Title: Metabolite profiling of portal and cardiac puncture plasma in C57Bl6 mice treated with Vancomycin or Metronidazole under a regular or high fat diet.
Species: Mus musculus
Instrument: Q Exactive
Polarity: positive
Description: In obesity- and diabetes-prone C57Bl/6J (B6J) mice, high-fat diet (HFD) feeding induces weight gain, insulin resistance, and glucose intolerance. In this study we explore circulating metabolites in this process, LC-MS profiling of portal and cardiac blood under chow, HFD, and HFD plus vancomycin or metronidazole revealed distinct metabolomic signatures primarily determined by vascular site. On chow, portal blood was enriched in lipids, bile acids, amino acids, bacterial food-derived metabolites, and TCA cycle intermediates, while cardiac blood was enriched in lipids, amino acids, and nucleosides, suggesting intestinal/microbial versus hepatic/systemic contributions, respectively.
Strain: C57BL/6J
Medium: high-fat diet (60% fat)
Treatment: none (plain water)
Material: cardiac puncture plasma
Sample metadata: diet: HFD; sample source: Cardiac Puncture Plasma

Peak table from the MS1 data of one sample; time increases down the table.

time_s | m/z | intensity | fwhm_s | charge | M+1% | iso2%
349 | 130.158 | 2.8e6 | 3 | - | - | -
349 | 166.071 | 6.9e5 | 1 | - | - | -
349 | 593.940 | 1.9e5 | 4 | 2 | 36 | -
350 | 155.081 | 2.6e5 | 5 | - | - | -
350 | 340.391 | 6.7e5 | 3 | 1 | 24 | -
350 | 259.200 | 2.6e5 | 5 | 1 | 19 | -
350 | 342.370 | 1.1e6 | 5 | 1 | 23 | -
350 | 173.077 | 2.3e5 | 22 | - | - | -
350 | 388.251 | 1.4e6 | 5 | 1 | 17 | -
350 | 593.438 | 2.4e5 | 4 | - | - | -
351 | 372.241 | 2.3e5 | 3 | 1 | 27 | -
351 | 358.225 | 2.5e5 | 3 | 1 | 23 | -
351 | 515.027 | 1.7e5 | 4 | 3 | 58 | -
351 | 376.354 | 1.8e5 | 5 | 1 | 34 | -
352 | 711.168 | 2.3e5 | 4 | - | - | -
352 | 166.071 | 2.8e6 | 3 | 1 | 6 | -
352 | 188.053 | 3.2e5 | 3 | - | - | -
352 | 272.256 | 2.5e5 | 4 | 1 | 17 | -
352 | 258.277 | 5.8e5 | 3 | 1 | 22 | -
352 | 102.127 | 5.1e5 | 44 | - | - | -
353 | 472.272 | 5.0e5 | 8 | 1 | 24 | -
353 | 300.287 | 2.4e5 | 3 | 1 | 23 | -
353 | 211.043 | 1.7e5 | 6 | - | - | -
353 | 312.360 | 6.3e5 | 3 | 1 | 24 | -
353 | 242.283 | 3.3e5 | 4 | 1 | 17 | -
353 | 245.184 | 9.4e5 | 7 | 1 | 15 | -
353 | 244.077 | 7.3e5 | 5 | - | - | -
353 | 328.318 | 3.0e5 | 3 | - | - | -
353 | 201.240 | 2.1e5 | 4 | - | - | -
353 | 337.210 | 1.8e5 | 4 | - | - | -
354 | 203.052 | 6.8e5 | 3 | 1 | 6 | -
354 | 186.221 | 4.3e5 | 5 | - | - | -
354 | 204.086 | 2.2e5 | 7 | - | - | -
354 | 200.236 | 1.6e6 | 4 | - | - | -
354 | 169.075 | 6.7e5 | 3 | 1 | 10 | -
354 | 318.277 | 4.8e5 | 5 | - | - | -
354 | 354.334 | 1.8e5 | 7 | 1 | 27 | -
355 | 314.339 | 2.4e5 | 6 | 1 | 23 | -
355 | 349.327 | 2.1e5 | 5 | - | - | -
355 | 430.386 | 2.0e5 | 3 | 1 | 29 | -
356 | 348.323 | 9.0e5 | 5 | - | - | -
356 | 226.142 | 7.9e5 | 6 | 1 | 12 | -
356 | 246.093 | 2.3e5 | 4 | - | - | -
356 | 570.116 | 1.3e6 | 3 | 1 | 27 | 14
356 | 323.194 | 4.4e5 | 3 | 1 | 22 | -
356 | 284.329 | 6.3e5 | 3 | 1 | 18 | -
357 | 224.111 | 2.0e5 | 5 | - | - | -
357 | 112.050 | 7.2e5 | 1 | - | - | -
357 | 331.037 | 5.0e5 | 5 | 1 | 12 | 10
357 | 230.246 | 9.1e5 | 3 | 1 | 14 | -
357 | 216.031 | 8.0e5 | 4 | 1 | 10 | 5
357 | 792.546 | 1.8e5 | 3 | 1 | 61 | -
357 | 186.980 | 2.6e5 | 7 | - | - | -
357 | 232.172 | 2.4e5 | 6 | - | - | -
357 | 615.951 | 1.8e5 | 3 | - | - | -
357 | 181.987 | 1.8e5 | 3 | - | - | -
358 | 615.450 | 2.6e5 | 4 | 1 | 24 | -
358 | 231.169 | 2.1e6 | 6 | - | - | -
358 | 278.246 | 7.8e5 | 3 | 1 | 19 | -
358 | 172.205 | 3.0e5 | 3 | 1 | 12 | -
359 | 474.253 | 1.8e5 | 3 | 1 | 28 | -
360 | 314.303 | 3.1e5 | 4 | 1 | 26 | -
360 | 487.175 | 2.8e6 | 3 | 1 | 20 | 4
360 | 339.204 | 6.2e5 | 3 | 1 | 22 | -
360 | 460.237 | 2.7e5 | 3 | 1 | 23 | -
360 | 245.094 | 4.4e5 | 5 | - | - | -
360 | 509.157 | 4.2e5 | 3 | 1 | 19 | -
360 | 87.055 | 2.7e5 | 26 | - | - | -
360 | 150.054 | 2.4e5 | 4 | - | - | -
360 | 320.256 | 1.8e5 | 3 | - | - | -
361 | 218.047 | 1.2e6 | 4 | 1 | 10 | 5
361 | 218.157 | 7.9e5 | 5 | 1 | 5 | -
361 | 320.292 | 2.4e5 | 4 | 1 | 24 | -
361 | 282.047 | 2.0e5 | 3 | - | - | -
362 | 172.955 | 6.7e5 | 3 | - | - | -
362 | 130.060 | 5.6e5 | 5 | - | - | -
362 | 174.952 | 2.1e5 | 2 | - | - | -
362 | 188.151 | 1.9e5 | 3 | - | - | -
362 | 182.189 | 3.2e5 | 4 | - | - | -
363 | 463.813 | 2.9e5 | 3 | - | - | -
363 | 630.164 | 2.2e5 | 2 | - | - | -
363 | 141.958 | 1.8e6 | 3 | 1 | 3 | 4
363 | 465.811 | 8.4e5 | 3 | 1 | 15 | 100
363 | 110.019 | 7.7e5 | 2 | - | - | -
363 | 159.968 | 5.8e5 | 4 | - | - | -
363 | 98.511 | 3.3e5 | 2 | - | - | -
363 | 469.807 | 3.0e5 | 2 | - | - | -
363 | 180.989 | 2.9e5 | 3 | - | - | -
363 | 224.010 | 2.0e5 | 4 | - | - | -
363 | 138.995 | 1.7e5 | 3 | - | - | -
363 | 353.220 | 1.9e6 | 3 | 1 | 24 | 4
363 | 186.221 | 6.2e5 | 3 | - | - | -
363 | 195.148 | 4.3e5 | 3 | - | - | -
363 | 135.101 | 2.4e5 | 69 | - | - | -
363 | 355.121 | 1.8e5 | 3 | - | - | -
363 | 139.962 | 1.7e5 | 3 | - | - | -
363 | 202.215 | 8.1e5 | 3 | 1 | 12 | -
363 | 96.769 | 2.4e5 | 3 | - | - | -
364 | 409.063 | 8.1e5 | 3 | 1 | 19 | 13
364 | 139.020 | 2.6e5 | 3 | - | - | -
364 | 131.155 | 3.7e5 | 3 | - | - | -
364 | 162.075 | 2.7e5 | 1 | - | - | -
364 | 306.240 | 2.7e5 | 3 | 1 | 27 | -
364 | 114.065 | 2.7e5 | 1 | - | - | -
364 | 342.136 | 2.3e5 | 2 | - | - | -
364 | 180.086 | 2.1e5 | 1 | - | - | -
364 | 295.285 | 7.9e5 | 1 | - | - | -
364 | 171.148 | 5.2e5 | 70 | 1 | 14 | -
364 | 425.037 | 5.1e5 | 2 | 1 | 21 | 7
364 | 773.154 | 4.2e5 | 3 | 1 | 46 | -
364 | 224.111 | 3.1e5 | 1 | - | - | -
364 | 111.091 | 2.2e5 | 1 | - | - | -
364 | 171.185 | 2.2e5 | 31 | - | - | -
364 | 391.072 | 2.0e5 | 3 | - | - | -
364 | 285.186 | 2.0e5 | 2 | - | - | -
364 | 637.965 | 2.0e5 | 4 | - | - | -
364 | 203.052 | 1.9e5 | 1 | - | - | -
364 | 302.212 | 2.4e6 | 2 | 1 | 19 | 5
364 | 157.169 | 1.8e5 | 3 | - | - | -
364 | 262.036 | 1.7e5 | 5 | - | - | -
365 | 637.463 | 2.7e5 | 3 | 1 | 42 | -
365 | 81.017 | 1.2e6 | 2 | - | - | -
366 | 231.115 | 6.9e5 | 65 | - | - | -
366 | 319.220 | 4.2e5 | 6 | - | - | -
366 | 420.175 | 4.1e5 | 3 | 1 | 22 | -
366 | 143.153 | 1.8e5 | 33 | - | - | -
366 | 228.267 | 5.3e5 | 3 | 1 | 23 | -
366 | 202.052 | 4.8e5 | 5 | - | - | -
366 | 139.122 | 1.9e5 | 24 | - | - | -
367 | 144.981 | 2.2e6 | 9 | - | - | -
367 | 124.086 | 5.3e5 | 26 | - | - | -
367 | 628.323 | 2.6e5 | 4 | - | - | -
367 | 180.989 | 1.9e5 | 5 | - | - | -
367 | 79.019 | 1.7e5 | 8 | - | - | -
367 | 224.010 | 1.7e5 | 4 | - | - | -
367 | 300.197 | 1.6e6 | 3 | 1 | 18 | -
367 | 228.096 | 1.3e6 | 4 | - | - | -
367 | 432.277 | 1.2e6 | 5 | 1 | 19 | -
367 | 430.227 | 9.8e5 | 4 | 1 | 24 | 4
367 | 456.189 | 7.7e5 | 3 | 1 | 18 | 2
368 | 300.287 | 4.5e5 | 4 | 1 | 22 | -
368 | 274.089 | 5.8e5 | 4 | 1 | 15 | 5
368 | 173.106 | 2.0e6 | 2 | 1 | 12 | -
368 | 102.127 | 7.7e5 | 16 | - | - | -
368 | 477.168 | 2.7e5 | 3 | 1 | 21 | -
369 | 250.078 | 9.4e5 | 6 | - | - | -
369 | 206.080 | 3.7e5 | 4 | 1 | 12 | -
369 | 136.075 | 3.0e5 | 4 | 1 | 15 | -
369 | 517.302 | 2.4e5 | 6 | - | - | -
369 | 173.106 | 2.3e6 | 2 | 1 | 11 | -
369 | 245.088 | 3.7e5 | 4 | - | - | -
369 | 199.062 | 1.9e5 | 5 | - | - | -
369 | 146.979 | 1.4e6 | 9 | - | - | -
370 | 101.070 | 4.8e5 | 18 | - | - | -
370 | 173.077 | 3.0e5 | 6 | - | - | -
370 | 289.039 | 2.7e5 | 3 | 1 | 18 | 41
370 | 258.107 | 1.8e5 | 4 | - | - | -
370 | 292.225 | 2.8e5 | 3 | 1 | 22 | -
370 | 516.298 | 8.7e5 | 6 | - | - | -
370 | 102.127 | 8.7e5 | 4 | 1 | 8 | -
370 | 391.281 | 2.1e5 | 64 | - | - | -
370 | 195.115 | 1.8e5 | 3 | - | - | -
371 | 221.044 | 2.5e5 | 2 | - | - | -
371 | 198.184 | 4.9e5 | 72 | - | - | -
371 | 124.075 | 4.7e5 | 3 | 1 | 10 | -
371 | 264.078 | 2.9e5 | 2 | - | - | -
371 | 100.111 | 1.9e5 | 35 | - | - | -
371 | 86.060 | 8.3e5 | 3 | - | - | -
371 | 274.181 | 7.8e5 | 3 | 1 | 20 | -
371 | 365.102 | 5.5e5 | 2 | - | - | -
371 | 286.153 | 2.8e5 | 3 | - | - | -
371 | 132.047 | 2.1e5 | 2 | - | - | -
371 | 277.059 | 1.8e5 | 2 | - | - | -
371 | 127.072 | 2.3e5 | 3 | - | - | -
371 | 77.037 | 2.1e5 | 2 | - | - | -
371 | 79.023 | 1.8e5 | 1 | - | - | -
372 | 474.202 | 5.4e5 | 2 | - | - | -
372 | 238.051 | 5.4e5 | 2 | - | - | -
372 | 353.097 | 2.6e5 | 2 | - | - | -
372 | 247.079 | 2.0e5 | 1 | - | - | -
372 | 189.122 | 9.1e5 | 3 | - | - | -
372 | 232.062 | 1.4e6 | 4 | - | - | -
372 | 183.111 | 3.2e5 | 2 | - | - | -
372 | 543.236 | 2.9e6 | 3 | 1 | 35 | -
372 | 78.045 | 1.0e6 | 1 | - | - | -
372 | 343.121 | 8.2e5 | 3 | - | - | -
373 | 369.381 | 1.0e6 | 2 | - | - | -
373 | 248.073 | 7.4e5 | 1 | - | - | -
373 | 354.135 | 5.8e5 | 2 | - | - | -
373 | 77.037 | 1.3e6 | 1 | - | - | -
373 | 171.075 | 1.2e6 | 2 | - | - | -
373 | 208.042 | 9.3e5 | 1 | - | - | -
373 | 105.064 | 1.3e6 | 3 | - | - | -
374 | 230.043 | 1.5e6 | 4 | - | - | -
374 | 639.899 | 1.1e6 | 3 | - | - | -
374 | 78.045 | 1.5e6 | 1 | - | - | -
374 | 159.972 | 1.4e6 | 4 | - | - | -
374 | 123.060 | 1.8e6 | 3 | - | - | -
374 | 120.056 | 8.4e5 | 3 | - | - | -
375 | 417.128 | 2.6e6 | 4 | 1 | 25 | -
375 | 91.053 | 8.1e5 | 3 | - | - | -
375 | 118.064 | 2.7e6 | 3 | - | - | -
375 | 159.974 | 1.9e6 | 3 | - | - | -
375 | 144.080 | 1.7e6 | 2 | - | - | -
375 | 408.274 | 8.5e5 | 5 | - | - | -
375 | 246.071 | 8.9e5 | 3 | - | - | -
375 | 639.890 | 8.5e5 | 2 | - | - | -
375 | 107.049 | 6.4e5 | 3 | - | - | -
376 | 126.065 | 1.9e6 | 2 | - | - | -
376 | 160.032 | 6.5e5 | 4 | - | - | -
376 | 230.083 | 2.7e6 | 3 | - | - | -
376 | 639.906 | 1.3e6 | 2 | - | - | -
376 | 354.135 | 4.8e5 | 2 | - | - | -
377 | 143.048 | 1.4e6 | 3 | - | - | -
377 | 83.060 | 8.6e5 | 1 | - | - | -
377 | 398.030 | 1.4e6 | 4 | - | - | -
377 | 127.018 | 1.3e6 | 3 | - | - | -
378 | 773.069 | 9.3e5 | 3 | - | - | -
378 | 273.016 | 8.6e5 | 2 | - | - | -
378 | 378.044 | 5.8e5 | 1 | - | - | -
378 | 360.072 | 4.0e5 | 2 | - | - | -
378 | 130.158 | 9.0e5 | 9 | - | - | -
378 | 751.087 | 6.7e5 | 1 | - | - | -
378 | 309.178 | 4.7e5 | 2 | - | - | -
378 | 248.166 | 4.2e5 | 2 | - | - | -
378 | 278.209 | 3.9e5 | 2 | - | - | -
378 | 523.045 | 1.2e6 | 3 | - | - | -
378 | 319.109 | 7.4e5 | 3 | - | - | -
378 | 252.033 | 5.7e5 | 2 | - | - | -
379 | 254.127 | 2.3e5 | 2 | - | - | -
379 | 525.041 | 2.2e5 | 1 | - | - | -
379 | 141.958 | 7.7e5 | 2 | - | - | -
379 | 333.124 | 7.0e5 | 3 | - | - | -
379 | 429.967 | 4.5e5 | 2 | - | - | -
379 | 345.980 | 4.4e5 | 1 | - | - | -
379 | 304.953 | 3.1e5 | 1 | - | - | -
379 | 261.992 | 2.8e5 | 2 | - | - | -
379 | 485.305 | 2.6e5 | 1 | - | - | -
379 | 112.050 | 1.8e5 | 1 | - | - | -
379 | 182.984 | 1.5e6 | 5 | - | - | -
379 | 144.981 | 1.2e6 | 7 | - | - | -
379 | 286.272 | 6.8e5 | 4 | - | - | -
379 | 198.184 | 5.1e5 | 19 | - | - | -
379 | 110.019 | 3.3e5 | 1 | - | - | -
379 | 175.107 | 2.6e5 | 1 | - | - | -
379 | 464.310 | 2.6e5 | 3 | - | - | -
379 | 467.294 | 2.4e5 | 2 | - | - | -
379 | 189.029 | 1.9e5 | 2 | - | - | -
379 | 427.264 | 1.8e5 | 1 | - | - | -
379 | 146.979 | 7.4e5 | 6 | - | - | -
379 | 278.123 | 4.8e5 | 3 | - | - | -
379 | 341.081 | 2.5e5 | 3 | - | - | -
379 | 98.511 | 1.8e5 | 2 | - | - | -
379 | 355.917 | 1.7e5 | 1 | - | - | -
380 | 184.985 | 2.3e5 | 5 | - | - | -
380 | 162.075 | 1.9e5 | 3 | - | - | -
380 | 145.169 | 1.7e5 | 6 | - | - | -
380 | 195.122 | 1.1e6 | 18 | - | - | -
380 | 457.310 | 2.3e5 | 3 | - | - | -
380 | 169.985 | 8.4e5 | 3 | - | - | -
380 | 171.185 | 3.0e5 | 17 | - | - | -
380 | 204.064 | 2.2e5 | 3 | - | - | -
380 | 123.091 | 2.0e5 | 7 | - | - | -
380 | 130.060 | 1.8e5 | 5 | - | - | -
380 | 239.147 | 4.6e5 | 18 | - | - | -
380 | 199.041 | 2.4e5 | 3 | - | - | -
381 | 240.179 | 2.2e5 | 4 | - | - | -
381 | 100.075 | 2.1e5 | 17 | - | - | -
381 | 102.127 | 1.1e6 | 9 | 1 | 10 | -
381 | 81.017 | 9.9e5 | 16 | - | - | -
381 | 257.094 | 4.5e5 | 3 | - | - | -
381 | 141.065 | 3.9e5 | 3 | - | - | -
381 | 140.999 | 3.3e5 | 4 | - | - | -
381 | 87.055 | 1.8e5 | 6 | - | - | -
381 | 476.304 | 1.1e6 | 4 | - | - | -
381 | 173.164 | 6.1e5 | 4 | - | - | -
381 | 438.295 | 4.0e5 | 3 | - | - | -
381 | 132.101 | 3.7e5 | 5 | - | - | -
381 | 142.158 | 2.3e5 | 3 | - | - | -
381 | 327.065 | 2.2e6 | 5 | 1 | 11 | -
381 | 90.976 | 1.8e5 | 3 | - | - | -
382 | 256.174 | 1.8e5 | 11 | - | - | -
382 | 143.081 | 1.7e5 | 4 | - | - | -
382 | 151.096 | 5.8e5 | 18 | - | - | -
382 | 220.107 | 2.7e5 | 3 | - | - | -
382 | 477.307 | 2.4e5 | 5 | - | - | -
382 | 275.169 | 1.8e5 | 3 | - | - | -
382 | 349.047 | 1.7e5 | 3 | - | - | -
382 | 122.096 | 3.6e5 | 16 | - | - | -
382 | 167.153 | 1.9e5 | 6 | - | - | -
382 | 196.153 | 1.7e5 | 4 | - | - | -
383 | 104.061 | 4.6e5 | 3 | - | - | -
383 | 349.119 | 2.8e5 | 3 | - | - | -
383 | 548.272 | 4.0e5 | 3 | 1 | 32 | -
383 | 481.259 | 2.0e5 | 3 | - | - | -
383 | 366.142 | 1.8e5 | 3 | - | - | -
383 | 261.129 | 1.7e5 | 8 | - | - | -
383 | 135.101 | 3.0e5 | 20 | - | - | -
384 | 186.029 | 5.9e5 | 4 | - | - | -
384 | 627.124 | 1.9e5 | 4 | - | - | -
384 | 404.100 | 1.8e6 | 4 | 1 | 7 | -
384 | 560.324 | 1.1e6 | 6 | 1 | 28 | -
384 | 104.061 | 6.2e5 | 2 | 1 | 8 | -
384 | 138.091 | 5.7e5 | 4 | - | - | -
384 | 565.279 | 4.1e5 | 5 | 1 | 36 | -
384 | 121.087 | 3.5e5 | 5 | - | - | -
384 | 167.015 | 2.9e5 | 4 | - | - | -
384 | 233.127 | 2.2e5 | 2 | - | - | -
384 | 296.093 | 1.9e5 | 3 | - | - | -
384 | 226.052 | 2.9e6 | 4 | 1 | 11 | -
384 | 524.272 | 3.2e5 | 4 | 1 | 33 | -
384 | 77.038 | 1.8e5 | 2 | - | - | -
384 | 504.304 | 6.0e5 | 3 | 1 | 23 | -
384 | 338.023 | 2.3e5 | 3 | - | - | -
384 | 103.053 | 2.1e5 | 5 | - | - | -
384 | 514.610 | 1.8e5 | 1 | 2 | 68 | -
385 | 121.064 | 1.0e6 | 4 | 1 | 12 | -
385 | 405.091 | 7.9e5 | 4 | 1 | 24 | -
385 | 626.122 | 6.3e5 | 4 | - | - | -
385 | 220.062 | 1.8e5 | 4 | - | - | -
385 | 425.078 | 1.8e6 | 4 | 1 | 18 | 11
385 | 365.131 | 2.5e5 | 3 | - | - | -
385 | 447.060 | 2.1e5 | 4 | - | - | -
385 | 128.081 | 1.9e5 | 3 | - | - | -
385 | 380.157 | 2.4e5 | 3 | - | - | -
385 | 318.179 | 2.2e5 | 3 | - | - | -
386 | 480.305 | 2.7e6 | 3 | 1 | 26 | -
386 | 193.096 | 1.2e6 | 3 | 1 | 13 | -
386 | 246.015 | 1.0e6 | 6 | 1 | 11 | -
386 | 316.209 | 2.6e5 | 3 | - | - | -
386 | 173.070 | 1.9e5 | 3 | - | - | -
386 | 244.225 | 4.9e5 | 3 | 1 | 19 | -
386 | 258.190 | 1.7e5 | 3 | - | - | -
386 | 468.306 | 2.2e5 | 2 | - | - | -
386 | 308.192 | 2.0e5 | 3 | - | - | -
387 | 217.103 | 2.9e5 | 8 | - | - | -
387 | 512.464 | 2.6e5 | 3 | 1 | 40 | -
387 | 272.231 | 2.2e5 | 3 | - | - | -
387 | 205.096 | 5.7e5 | 3 | - | - | -
387 | 478.290 | 2.7e6 | 3 | 1 | 28 | -
387 | 264.050 | 5.0e5 | 3 | 1 | 17 | -
387 | 277.174 | 3.7e5 | 4 | - | - | -
387 | 500.272 | 3.3e5 | 3 | 1 | 36 | -
388 | 140.999 | 3.3e5 | 13 | - | - | -
388 | 391.281 | 2.3e5 | 18 | - | - | -
388 | 315.135 | 9.3e5 | 3 | 1 | 15 | -
388 | 220.135 | 2.4e5 | 4 | - | - | -
388 | 443.294 | 1.3e6 | 3 | 1 | 23 | -
388 | 476.272 | 9.1e5 | 3 | 1 | 25 | -
388 | 385.376 | 4.4e5 | 3 | 1 | 26 | -
388 | 468.342 | 2.2e5 | 3 | - | - | -
388 | 762.459 | 4.4e5 | 2 | 1 | 47 | -
388 | 441.279 | 3.1e5 | 3 | - | - | -
389 | 617.349 | 3.6e5 | 3 | - | - | -
389 | 354.145 | 1.8e5 | 3 | - | - | -
389 | 77.293 | 2.6e5 | 4 | - | - | -
390 | 120.080 | 1.3e6 | 4 | 1 | 10 | -
390 | 264.194 | 3.3e5 | 4 | 1 | 28 | -
390 | 409.288 | 2.0e6 | 5 | - | - | -
390 | 353.142 | 9.1e5 | 4 | - | - | -
390 | 639.331 | 4.8e5 | 3 | 1 | 33 | -
390 | 618.351 | 1.9e5 | 2 | - | - | -
390 | 156.137 | 4.7e5 | 4 | - | - | -
390 | 430.308 | 4.4e5 | 5 | - | - | -
390 | 90.275 | 2.0e5 | 4 | - | - | -
391 | 232.107 | 2.7e5 | 1 | - | - | -
391 | 114.066 | 1.6e6 | 1 | - | - | -
391 | 102.127 | 1.4e6 | 7 | - | - | -
391 | 124.086 | 5.6e5 | 18 | - | - | -
391 | 410.292 | 3.8e5 | 5 | - | - | -
391 | 128.106 | 3.8e5 | 5 | - | - | -
391 | 218.047 | 2.4e5 | 4 | - | - | -
391 | 449.282 | 1.7e6 | 5 | 1 | 23 | 5
391 | 272.206 | 8.3e5 | 5 | 1 | 16 | -
391 | 214.154 | 5.2e5 | 4 | 2 | 26 | -
391 | 90.976 | 4.4e5 | 6 | - | - | -
391 | 106.823 | 3.1e5 | 6 | - | - | -
391 | 373.123 | 2.7e5 | 4 | - | - | -
391 | 116.106 | 2.0e5 | 10 | - | - | -
392 | 100.111 | 6.1e5 | 4 | - | - | -
392 | 173.077 | 3.9e5 | 4 | - | - | -
392 | 101.070 | 7.8e5 | 18 | 1 | 7 | -
392 | 156.101 | 4.4e5 | 5 | 1 | 10 | -
392 | 146.153 | 3.3e5 | 3 | - | - | -
392 | 118.064 | 2.6e5 | 14 | - | - | -
393 | 115.069 | 7.4e5 | 1 | - | - | -
393 | 217.103 | 2.0e5 | 5 | - | - | -
393 | 87.055 | 2.1e5 | 7 | - | - | -
393 | 399.305 | 7.7e5 | 3 | 1 | 21 | -
393 | 143.153 | 2.0e5 | 6 | - | - | -
394 | 102.127 | 1.3e6 | 3 | - | - | -
394 | 200.073 | 8.0e5 | 3 | 1 | 13 | 3
394 | 158.153 | 3.4e5 | 3 | 1 | 9 | -
394 | 394.182 | 6.3e5 | 5 | 1 | 19 | 36
394 | 201.068 | 3.0e5 | 3 | 1 | 7 | -
394 | 456.402 | 3.0e5 | 2 | 1 | 24 | -
395 | 115.063 | 8.9e5 | 3 | 1 | 3 | -
395 | 86.071 | 4.6e5 | 3 | - | - | -
395 | 354.297 | 2.1e5 | 2 | - | - | -
395 | 289.045 | 8.0e5 | 3 | - | - | -
